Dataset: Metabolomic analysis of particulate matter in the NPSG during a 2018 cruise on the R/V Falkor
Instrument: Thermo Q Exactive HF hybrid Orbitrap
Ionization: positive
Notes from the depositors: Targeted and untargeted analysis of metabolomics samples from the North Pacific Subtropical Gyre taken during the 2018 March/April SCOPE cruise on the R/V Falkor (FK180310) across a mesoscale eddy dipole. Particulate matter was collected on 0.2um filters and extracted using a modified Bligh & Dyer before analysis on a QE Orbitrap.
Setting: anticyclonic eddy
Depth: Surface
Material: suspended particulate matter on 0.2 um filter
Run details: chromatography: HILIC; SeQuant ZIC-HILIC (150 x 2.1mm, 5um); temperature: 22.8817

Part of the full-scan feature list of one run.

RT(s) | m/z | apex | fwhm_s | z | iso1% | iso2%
582 | 257.989 | 5.1e5 | 7 | 1 | 18 | 98
583 | 182.033 | 1.0e7 | 26 | 1 | 9 | 46
583 | 141.006 | 2.8e6 | 26 | 1 | 3 | 45
583 | 198.997 | 8.3e5 | 8 | - | - | -
583 | 159.017 | 8.0e5 | 30 | 1 | 11 | 45
583 | 200.994 | 4.8e5 | 8 | 1 | 20 | 20
583 | 186.028 | 4.8e5 | 19 | - | - | -
583 | 214.974 | 4.5e5 | 9 | - | - | -
583 | 142.007 | 3.7e5 | 25 | - | - | -
584 | 240.023 | 7.2e5 | 18 | 1 | 18 | 51
584 | 93.074 | 4.6e5 | 10 | - | - | -
584 | 200.043 | 4.3e5 | 58 | 1 | 11 | 45
585 | 193.053 | 2.0e6 | 10 | 1 | 7 | 4
586 | 123.040 | 3.2e7 | 193 | 1 | 4 | 14
586 | 181.031 | 5.2e6 | 189 | - | - | -
586 | 199.041 | 1.0e6 | 190 | - | - | -
586 | 143.048 | 7.4e5 | 194 | - | - | -
586 | 313.000 | 7.2e5 | 190 | - | - | -
586 | 157.074 | 6.6e5 | 13 | 1 | 6 | -
586 | 241.019 | 3.5e5 | 44 | - | - | -
586 | 201.039 | 3.1e5 | 167 | - | - | -
587 | 164.067 | 2.7e7 | 193 | 1 | 11 | 15
587 | 139.018 | 5.6e6 | 193 | - | - | -
587 | 124.041 | 4.0e6 | 193 | 1 | 6 | 5
587 | 197.008 | 1.7e6 | 190 | - | - | -
587 | 183.029 | 1.4e6 | 185 | - | - | -
587 | 180.044 | 1.1e6 | 193 | 1 | 9 | -
587 | 239.021 | 9.0e5 | 44 | - | - | -
588 | 141.051 | 5.0e6 | 194 | - | - | -
588 | 225.021 | 9.9e5 | 189 | 1 | 25 | -
588 | 269.010 | 4.4e5 | 189 | 1 | 28 | 32
588 | 165.051 | 4.2e5 | 188 | - | - | -
588 | 231.983 | 3.6e5 | 188 | 1 | 26 | 28
589 | 209.048 | 8.2e5 | 20 | - | - | -
593 | 139.095 | 3.1e5 | 344 | - | - | -
595 | 189.123 | 4.7e5 | 13 | - | - | -
595 | 124.076 | 3.1e5 | 335 | - | - | -
597 | 87.092 | 8.0e5 | 4 | - | - | -
597 | 101.071 | 7.2e5 | 4 | - | - | -
597 | 111.092 | 5.6e5 | 4 | - | - | -
597 | 124.087 | 4.5e5 | 417 | - | - | -
597 | 132.102 | 3.8e5 | 337 | - | - | -
597 | 98.072 | 3.1e5 | 4 | - | - | -
598 | 130.050 | 3.5e6 | 16 | 1 | 7 | -
598 | 84.045 | 9.5e5 | 16 | 1 | 7 | -
599 | 147.076 | 6.0e6 | 16 | 1 | 6 | -
602 | 121.101 | 3.4e5 | 432 | - | - | -
602 | 372.190 | 5.7e5 | 15 | - | - | -
602 | 94.546 | 3.9e5 | 20 | - | - | -
604 | 62.061 | 6.9e6 | 55 | - | - | -
606 | 312.040 | 7.3e5 | 53 | - | - | -
606 | 333.129 | 6.1e5 | 18 | 1 | 14 | -
608 | 100.076 | 5.3e5 | 635 | - | - | -
608 | 109.065 | 3.6e5 | 522 | - | - | -
609 | 212.095 | 1.2e6 | 275 | - | - | -
609 | 166.046 | 9.0e5 | 194 | - | - | -
609 | 139.075 | 3.9e5 | 499 | - | - | -
609 | 153.091 | 3.1e5 | 495 | - | - | -
610 | 138.091 | 3.5e6 | 419 | - | - | -
610 | 152.071 | 8.2e5 | 393 | 1 | 12 | -
610 | 95.086 | 4.7e5 | 522 | - | - | -
610 | 168.065 | 4.1e5 | 331 | - | - | -
610 | 111.092 | 3.9e5 | 4 | - | - | -
612 | 90.055 | 3.1e5 | 17 | - | - | -
612 | 137.096 | 3.3e5 | 499 | - | - | -
617 | 104.071 | 8.0e5 | 125 | - | - | -
620 | 123.081 | 1.5e6 | 501 | - | - | -
620 | 171.113 | 5.7e5 | 197 | - | - | -
628 | 76.040 | 5.9e5 | 14 | - | - | -
628 | 94.546 | 3.6e5 | 34 | - | - | -
629 | 180.062 | 5.1e5 | 15 | 1 | 11 | 16
636 | 353.055 | 4.7e5 | 24 | 1 | 11 | -
637 | 111.081 | 6.4e5 | 514 | - | - | -
646 | 94.546 | 3.7e5 | 8 | - | - | -
649 | 118.065 | 4.4e5 | 599 | 1 | 11 | -
650 | 94.546 | 3.3e5 | 12 | - | - | -
650 | 130.050 | 5.1e5 | 14 | - | - | -
651 | 84.045 | 3.7e5 | 14 | - | - | -
652 | 148.060 | 2.4e6 | 14 | 1 | 5 | -
660 | 94.546 | 3.7e5 | 21 | - | - | -
670 | 94.546 | 3.6e5 | 17 | - | - | -
670 | 109.102 | 3.5e5 | 201 | - | - | -
671 | 355.934 | 5.7e5 | 275 | - | - | -
677 | 198.040 | 3.3e5 | 20 | - | - | -
678 | 169.086 | 6.7e5 | 522 | - | - | -
681 | 353.936 | 1.2e6 | 285 | - | - | -
690 | 94.546 | 3.3e5 | 32 | - | - | -
692 | 296.046 | 1.2e6 | 175 | - | - | -
692 | 97.065 | 7.9e5 | 520 | - | - | -
692 | 122.007 | 4.8e5 | 189 | 1 | 15 | -
692 | 101.071 | 4.4e5 | 4 | - | - | -
692 | 75.056 | 4.3e5 | 4 | - | - | -
692 | 88.076 | 3.8e5 | 197 | - | - | -
692 | 115.076 | 3.6e5 | 479 | - | - | -
692 | 130.086 | 3.3e5 | 196 | - | - | -
692 | 98.072 | 3.0e5 | 9 | - | - | -
698 | 165.071 | 6.7e5 | 196 | - | - | -
705 | 94.546 | 3.2e5 | 35 | - | - | -
720 | 82.014 | 1.2e6 | 193 | - | - | -
726 | 94.547 | 3.2e5 | 27 | - | - | -
736 | 182.077 | 3.9e5 | 193 | - | - | -
738 | 62.061 | 5.6e6 | 84 | - | - | -
746 | 142.052 | 6.2e5 | 194 | - | - | -
747 | 155.982 | 5.7e5 | 190 | - | - | -
752 | 312.041 | 6.1e5 | 85 | - | - | -
756 | 151.035 | 5.8e5 | 193 | - | - | -
765 | 97.992 | 2.8e6 | 193 | - | - | -
765 | 100.025 | 7.4e5 | 191 | 1 | 14 | -
769 | 94.546 | 3.2e5 | 43 | - | - | -
774 | 224.979 | 3.9e5 | 5 | - | - | -
775 | 250.988 | 1.6e7 | 79 | 1 | 2 | -
775 | 268.014 | 1.1e6 | 104 | - | - | -
775 | 338.342 | 6.7e5 | 366 | - | - | -
775 | 292.014 | 5.2e5 | 73 | - | - | -
775 | 223.977 | 3.8e5 | 73 | - | - | -
783 | 250.017 | 1.2e6 | 26 | - | - | -
783 | 709.994 | 9.7e5 | 19 | - | - | -
783 | 765.494 | 3.4e5 | 15 | 1 | 74 | -
783 | 248.022 | 1.3e7 | 26 | - | - | -
783 | 580.920 | 4.5e6 | 28 | 1 | 18 | 37
783 | 230.995 | 2.8e6 | 27 | - | - | -
783 | 366.909 | 1.6e6 | 33 | - | - | -
783 | 594.999 | 1.1e6 | 19 | 1 | 6 | -
783 | 365.011 | 8.7e5 | 22 | - | - | -
783 | 367.959 | 8.6e5 | 30 | - | - | -
783 | 407.936 | 8.3e5 | 30 | - | - | -
783 | 711.891 | 7.5e5 | 23 | - | - | -
783 | 448.899 | 5.6e5 | 29 | 1 | 18 | 30
783 | 460.983 | 4.6e5 | 18 | - | - | -
783 | 699.908 | 3.6e5 | 22 | - | - | -
784 | 133.028 | 2.1e7 | 31 | - | - | -
784 | 465.926 | 1.2e7 | 29 | 1 | 16 | 30
784 | 478.010 | 4.9e6 | 23 | 1 | 4 | 18
784 | 94.046 | 4.5e6 | 413 | 1 | 1 | -
784 | 317.991 | 3.7e6 | 41 | - | - | -
784 | 144.982 | 3.3e6 | 628 | - | - | -
784 | 810.907 | 1.8e6 | 23 | 1 | 23 | 48
784 | 146.980 | 1.5e6 | 627 | - | - | -
784 | 294.975 | 1.4e6 | 33 | 1 | 15 | 21
784 | 252.977 | 4.2e5 | 41 | - | - | -
784 | 469.918 | 4.0e5 | 28 | - | - | -
784 | 470.882 | 3.9e5 | 42 | - | - | -
784 | 422.898 | 3.7e5 | 52 | 1 | 26 | 18
784 | 122.547 | 3.2e5 | 31 | - | - | -
785 | 244.024 | 1.1e7 | 63 | 1 | 14 | 16
785 | 391.958 | 8.2e6 | 31 | 1 | 17 | 26
785 | 363.015 | 6.2e6 | 24 | - | - | -
785 | 276.964 | 5.5e6 | 50 | 1 | 15 | 20
785 | 695.914 | 4.0e6 | 24 | 1 | 20 | 44
785 | 260.001 | 2.2e6 | 63 | 1 | 7 | -
785 | 292.942 | 1.9e6 | 44 | - | - | -
785 | 822.991 | 1.5e6 | 18 | 1 | 23 | 35
785 | 481.903 | 1.5e6 | 29 | 1 | 5 | 20
785 | 494.869 | 1.2e6 | 31 | 1 | 31 | 51
785 | 135.024 | 9.9e5 | 31 | - | - | -
785 | 319.988 | 8.1e5 | 42 | 1 | 10 | -
785 | 293.991 | 6.8e5 | 30 | 1 | 12 | 19
785 | 102.034 | 4.1e5 | 213 | - | - | -
786 | 593.003 | 4.9e6 | 22 | 1 | 9 | -
786 | 350.932 | 3.5e6 | 32 | 1 | 15 | 25
786 | 707.997 | 3.2e6 | 19 | 1 | 13 | -
786 | 368.942 | 1.1e6 | 29 | 1 | 15 | 25
786 | 596.897 | 9.5e5 | 23 | 1 | 6 | -
786 | 575.977 | 5.9e5 | 19 | - | - | -
786 | 262.034 | 4.9e5 | 58 | - | - | -
786 | 236.985 | 3.3e5 | 56 | - | - | -
786 | 511.895 | 3.2e5 | 34 | - | - | -
786 | 698.910 | 3.1e5 | 22 | - | - | -
786 | 252.964 | 3.1e5 | 32 | - | - | -
787 | 333.968 | 1.2e6 | 33 | - | - | -
787 | 94.546 | 4.8e5 | 35 | - | - | -
787 | 94.547 | 3.6e5 | 34 | - | - | -
788 | 137.983 | 5.5e5 | 49 | - | - | -
789 | 95.044 | 6.6e5 | 275 | - | - | -
789 | 114.559 | 4.6e5 | 63 | - | - | -
790 | 221.008 | 1.9e6 | 62 | - | - | -
790 | 265.003 | 1.6e6 | 70 | - | - | -
790 | 420.901 | 8.1e5 | 52 | - | - | -
791 | 318.992 | 6.6e5 | 42 | - | - | -
791 | 223.005 | 3.4e5 | 61 | - | - | -
795 | 202.997 | 5.8e6 | 67 | 1 | 12 | 1
795 | 218.975 | 1.2e6 | 67 | - | - | -
802 | 227.128 | 4.3e5 | 98 | - | - | -
814 | 204.995 | 8.9e5 | 64 | - | - | -
816 | 384.934 | 4.0e5 | 59 | - | - | -
817 | 94.546 | 3.4e5 | 18 | - | - | -
821 | 183.102 | 4.1e5 | 483 | - | - | -
821 | 282.279 | 3.2e5 | 328 | - | - | -
828 | 284.004 | 5.1e5 | 68 | - | - | -
832 | 312.041 | 4.5e5 | 161 | - | - | -
838 | 296.046 | 1.0e6 | 310 | - | - | -
839 | 104.071 | 3.2e5 | 370 | - | - | -
857 | 118.086 | 2.0e6 | 616 | - | - | -
857 | 224.979 | 5.5e5 | 53 | - | - | -
857 | 111.092 | 4.1e5 | 4 | - | - | -
862 | 166.064 | 2.9e6 | 367 | - | - | -
904 | 61.040 | 5.8e5 | 402 | - | - | -
906 | 124.044 | 1.1e6 | 366 | - | - | -
931 | 166.046 | 9.5e5 | 360 | - | - | -
946 | 170.068 | 3.2e5 | 25 | - | - | -
978 | 180.044 | 1.0e6 | 367 | - | - | -
978 | 94.546 | 3.1e5 | 25 | - | - | -
979 | 123.040 | 2.6e7 | 365 | - | - | -
996 | 139.018 | 5.3e6 | 360 | 1 | 5 | -
996 | 183.029 | 7.3e5 | 338 | - | - | -
1000 | 94.546 | 3.0e5 | 42 | - | - | -
1001 | 175.119 | 7.4e5 | 42 | - | - | -
1011 | 124.041 | 3.3e6 | 365 | - | - | -
1023 | 82.014 | 1.1e6 | 234 | - | - | -
1025 | 199.041 | 7.1e5 | 338 | - | - | -
1026 | 197.008 | 1.3e6 | 338 | - | - | -
1028 | 239.021 | 4.3e5 | 286 | - | - | -
1030 | 313.000 | 4.6e5 | 338 | - | - | -
1032 | 181.031 | 2.6e6 | 341 | - | - | -
1037 | 225.021 | 5.7e5 | 340 | - | - | -
1066 | 125.038 | 3.9e6 | 361 | - | - | -
1066 | 155.982 | 5.6e5 | 336 | - | - | -
1086 | 97.992 | 3.1e6 | 360 | - | - | -
1089 | 143.048 | 7.9e5 | 361 | 1 | 6 | -
1091 | 214.090 | 5.3e5 | 637 | - | - | -
1108 | 82.014 | 1.2e6 | 114 | - | - | -
1110 | 151.035 | 9.8e5 | 344 | 1 | 5 | -
1118 | 141.051 | 5.4e6 | 361 | - | - | -
1135 | 142.052 | 6.9e5 | 360 | - | - | -
1136 | 182.077 | 3.8e5 | 359 | - | - | -
1149 | 100.025 | 1.2e6 | 304 | 1 | 14 | -
1168 | 114.092 | 4.8e5 | 663 | 1 | 6 | -
1176 | 122.006 | 3.9e6 | 28 | - | - | -
1176 | 163.033 | 9.2e5 | 29 | 1 | 12 | 14
1176 | 137.984 | 8.6e5 | 32 | - | - | -
1176 | 124.004 | 5.4e5 | 26 | - | - | -
1176 | 219.989 | 4.4e5 | 18 | 1 | 23 | 23
1177 | 74.097 | 3.1e6 | 582 | - | - | -
1178 | 94.546 | 2.9e5 | 13 | - | - | -
1179 | 96.958 | 5.1e5 | 29 | - | - | -
1181 | 123.007 | 5.0e5 | 32 | - | - | -
1181 | 244.935 | 3.7e5 | 23 | 1 | 29 | -
1184 | 120.972 | 4.2e6 | 37 | 1 | 13 | 16
1184 | 284.927 | 5.1e5 | 21 | - | - | -
1184 | 136.950 | 5.1e5 | 36 | - | - | -
1185 | 186.944 | 8.9e6 | 50 | - | - | -
1185 | 202.922 | 2.0e6 | 39 | - | - | -
1185 | 161.999 | 7.1e5 | 37 | 1 | 14 | 16
1185 | 350.899 | 3.9e5 | 16 | - | - | -
1187 | 272.970 | 5.5e5 | 45 | - | - | -
1187 | 214.939 | 3.7e5 | 39 | - | - | -
1187 | 160.965 | 3.3e5 | 39 | - | - | -
1187 | 139.123 | 3.0e5 | 439 | - | - | -
1188 | 252.916 | 1.4e6 | 48 | - | - | -
1188 | 188.941 | 1.2e6 | 46 | - | - | -
1188 | 187.945 | 1.0e6 | 41 | 1 | 10 | -
1188 | 227.937 | 7.2e5 | 58 | - | - | -
1188 | 203.956 | 6.8e5 | 40 | - | - | -
1188 | 416.870 | 3.2e5 | 17 | 1 | 34 | -
1189 | 162.929 | 9.8e5 | 40 | - | - | -
1190 | 308.886 | 8.9e5 | 73 | - | - | -
1190 | 228.934 | 7.9e5 | 42 | - | - | -
1191 | 292.908 | 6.3e6 | 69 | - | - | -
1191 | 226.936 | 5.7e6 | 62 | - | - | -
1191 | 268.893 | 1.5e6 | 60 | - | - | -
1191 | 530.814 | 1.3e6 | 45 | - | - | -
1191 | 334.865 | 3.1e5 | 31 | - | - | -
1192 | 62.061 | 1.9e6 | 12 | - | - | -
1192 | 294.905 | 9.2e5 | 62 | - | - | -
1192 | 94.546 | 3.6e5 | 17 | - | - | -
1194 | 125.038 | 7.7e5 | 23 | - | - | -
1194 | 254.932 | 3.2e5 | 57 | - | - | -
1199 | 358.880 | 4.4e6 | 72 | 1 | 16 | 14
1199 | 464.844 | 2.7e6 | 72 | - | - | -
1199 | 118.086 | 1.4e6 | 6 | - | - | -
1199 | 293.909 | 9.9e5 | 61 | - | - | -
1199 | 424.851 | 7.3e5 | 38 | - | - | -
1199 | 414.850 | 3.8e5 | 78 | - | - | -
1199 | 226.905 | 2.9e5 | 29 | - | - | -
1202 | 531.816 | 3.6e5 | 40 | - | - | -
1204 | 62.061 | 2.0e6 | 9 | - | - | -
1204 | 94.546 | 3.0e5 | 17 | - | - | -
1205 | 570.809 | 1.2e6 | 69 | - | - | -
1205 | 292.876 | 6.1e5 | 42 | - | - | -
1205 | 465.846 | 4.9e5 | 76 | - | - | -
1205 | 332.869 | 3.3e5 | 41 | - | - | -
1207 | 398.872 | 2.4e6 | 80 | - | - | -
1207 | 118.086 | 1.4e6 | 51 | - | - | -
1207 | 442.863 | 3.6e5 | 49 | - | - | -
1208 | 129.333 | 3.2e5 | 16 | - | - | -
1209 | 83.061 | 1.4e6 | 21 | - | - | -
1210 | 374.857 | 8.1e5 | 69 | - | - | -
1210 | 332.901 | 8.6e5 | 63 | - | - | -
1210 | 504.836 | 4.6e5 | 72 | - | - | -
1210 | 399.874 | 4.0e5 | 54 | - | - | -
1212 | 62.061 | 2.1e6 | 4 | - | - | -
1212 | 372.893 | 3.9e5 | 61 | - | - | -
1213 | 400.870 | 3.6e5 | 47 | - | - | -
1215 | 60.045 | 2.3e6 | 235 | - | - | -
1215 | 62.061 | 1.9e6 | 16 | - | - | -
1218 | 546.793 | 3.5e5 | 38 | - | - | -
1219 | 480.820 | 4.1e5 | 46 | - | - | -
1219 | 129.333 | 2.9e5 | 14 | - | - | -
1225 | 74.097 | 1.5e6 | 16 | - | - | -
1225 | 78.956 | 1.5e6 | 17 | - | - | -
1228 | 396.848 | 2.0e6 | 47 | - | - | -
1228 | 816.785 | 6.5e5 | 45 | - | - | -
1229 | 290.884 | 4.4e6 | 48 | - | - | -
1229 | 146.925 | 9.2e5 | 44 | - | - | -
1229 | 648.821 | 8.1e5 | 50 | - | - | -
1230 | 542.857 | 1.2e6 | 47 | - | - | -
1230 | 564.839 | 1.0e6 | 42 | - | - | -
1230 | 312.892 | 9.0e5 | 47 | - | - | -
1230 | 732.803 | 7.1e5 | 48 | - | - | -
1230 | 794.803 | 3.9e5 | 55 | - | - | -
1230 | 608.802 | 3.8e5 | 51 | - | - | -
1231 | 626.839 | 6.1e5 | 51 | - | - | -
1231 | 735.807 | 4.6e5 | 27 | 1 | 28 | -
1232 | 62.061 | 1.7e6 | 12 | - | - | -
1233 | 144.927 | 1.2e7 | 49 | 1 | 2 | -
1233 | 356.856 | 2.7e6 | 48 | 1 | 4 | -
1233 | 334.874 | 1.7e6 | 50 | - | - | -
1233 | 78.956 | 1.6e6 | 49 | - | - | -
1233 | 418.856 | 1.0e6 | 44 | - | - | -
1233 | 524.821 | 4.9e5 | 42 | - | - | -
1233 | 838.767 | 3.1e5 | 11 | - | - | -
1234 | 250.892 | 5.4e6 | 49 | 1 | 3 | 7
1234 | 184.920 | 2.2e6 | 44 | - | - | -
1234 | 120.972 | 1.6e6 | 23 | - | - | -
1234 | 502.838 | 7.9e5 | 39 | - | - | -
1234 | 440.840 | 6.5e5 | 41 | - | - | -
1234 | 670.803 | 6.0e5 | 45 | - | - | -
1234 | 692.784 | 3.4e5 | 48 | - | - | -
1234 | 714.767 | 3.1e5 | 49 | - | - | -
1235 | 462.820 | 1.3e6 | 50 | - | - | -
1235 | 268.902 | 4.1e5 | 47 | - | - | -
1236 | 480.857 | 9.7e5 | 44 | - | - | -
1236 | 396.874 | 9.3e5 | 41 | - | - | -
1236 | 568.784 | 7.2e5 | 44 | - | - | -
1236 | 710.821 | 6.7e5 | 40 | - | - | -
1236 | 777.798 | 4.8e5 | 45 | - | - | -
1236 | 682.825 | 4.6e5 | 50 | - | - | -
1236 | 224.912 | 3.4e5 | 46 | - | - | -
1237 | 676.773 | 5.1e5 | 75 | - | - | -
1237 | 850.789 | 5.0e5 | 46 | 1 | 29 | -
1237 | 819.789 | 4.4e5 | 40 | 1 | 31 | -
1237 | 228.910 | 3.9e5 | 43 | - | - | -
1237 | 546.794 | 3.5e5 | 20 | - | - | -
1237 | 754.785 | 3.4e5 | 39 | - | - | -
1237 | 652.762 | 3.4e5 | 30 | - | - | -
1237 | 755.817 | 3.2e5 | 19 | - | - | -
1238 | 82.027 | 4.6e5 | 26 | - | - | -
1240 | 640.834 | 4.1e5 | 30 | - | - | -
1240 | 693.816 | 4.1e5 | 35 | - | - | -
1241 | 724.816 | 5.7e5 | 42 | - | - | -
1241 | 630.783 | 3.2e5 | 46 | - | - | -
1242 | 74.097 | 1.2e6 | 26 | - | - | -
1243 | 502.813 | 6.7e5 | 53 | - | - | -
1243 | 129.333 | 4.1e5 | 51 | - | - | -
1243 | 128.576 | 4.0e5 | 19 | - | - | -
1243 | 100.076 | 3.2e5 | 43 | - | - | -
1244 | 766.807 | 5.7e5 | 58 | - | - | -
1244 | 94.546 | 3.7e5 | 7 | - | - | -
1244 | 830.779 | 3.1e5 | 55 | - | - | -
1245 | 861.780 | 4.1e5 | 42 | - | - | -
1246 | 746.797 | 3.3e5 | 18 | - | - | -
1247 | 586.821 | 6.0e5 | 51 | - | - | -
1247 | 713.825 | 3.6e5 | 42 | - | - | -
1248 | 94.546 | 3.7e5 | 11 | - | - | -
1248 | 704.806 | 3.7e5 | 29 | - | - | -
1250 | 546.799 | 3.5e5 | 23 | - | - | -
1256 | 60.045 | 2.1e6 | 16 | - | - | -
1257 | 122.547 | 2.9e5 | 9 | - | - | -
1262 | 342.886 | 8.8e5 | 88 | - | - | -
1263 | 235.921 | 2.6e6 | 98 | - | - | -
1263 | 802.818 | 3.3e5 | 58 | - | - | -
1263 | 839.798 | 3.0e5 | 8 | - | - | -
1266 | 314.903 | 3.8e6 | 90 | - | - | -
1266 | 358.892 | 2.7e6 | 75 | - | - | -
1266 | 403.886 | 9.0e5 | 85 | - | - | -
1266 | 382.904 | 4.9e5 | 70 | - | - | -
1267 | 130.958 | 2.7e6 | 87 | - | - | -
1267 | 781.304 | 4.9e5 | 4 | - | - | -
1267 | 677.814 | 4.4e5 | 34 | - | - | -
1269 | 60.045 | 1.7e6 | 14 | - | - | -
1271 | 464.883 | 1.2e7 | 88 | 1 | 6 | 4
1271 | 424.864 | 1.2e7 | 76 | - | - | -
1271 | 486.839 | 9.1e6 | 75 | - | - | -
1271 | 570.847 | 8.8e6 | 69 | - | - | -
1271 | 592.803 | 3.0e6 | 59 | - | - | -
1271 | 275.914 | 2.0e6 | 89 | - | - | -
1271 | 720.775 | 1.8e6 | 45 | - | - | -
1271 | 236.922 | 1.4e6 | 94 | - | - | -
1271 | 581.838 | 1.2e6 | 28 | - | - | -
1271 | 843.304 | 8.2e5 | 30 | - | - | -
1271 | 698.765 | 8.0e5 | 48 | - | - | -
1271 | 404.886 | 5.2e5 | 68 | - | - | -
1271 | 709.784 | 4.4e5 | 27 | - | - | -
1271 | 572.851 | 4.0e5 | 45 | - | - | -
1272 | 169.980 | 1.6e6 | 94 | - | - | -
1272 | 707.811 | 1.3e6 | 22 | - | - | -
1272 | 633.850 | 1.2e6 | 34 | 1 | 43 | -
1272 | 695.851 | 8.1e5 | 58 | - | - | -
1272 | 550.869 | 5.6e5 | 45 | - | - | -
1272 | 572.806 | 3.8e5 | 10 | - | - | -
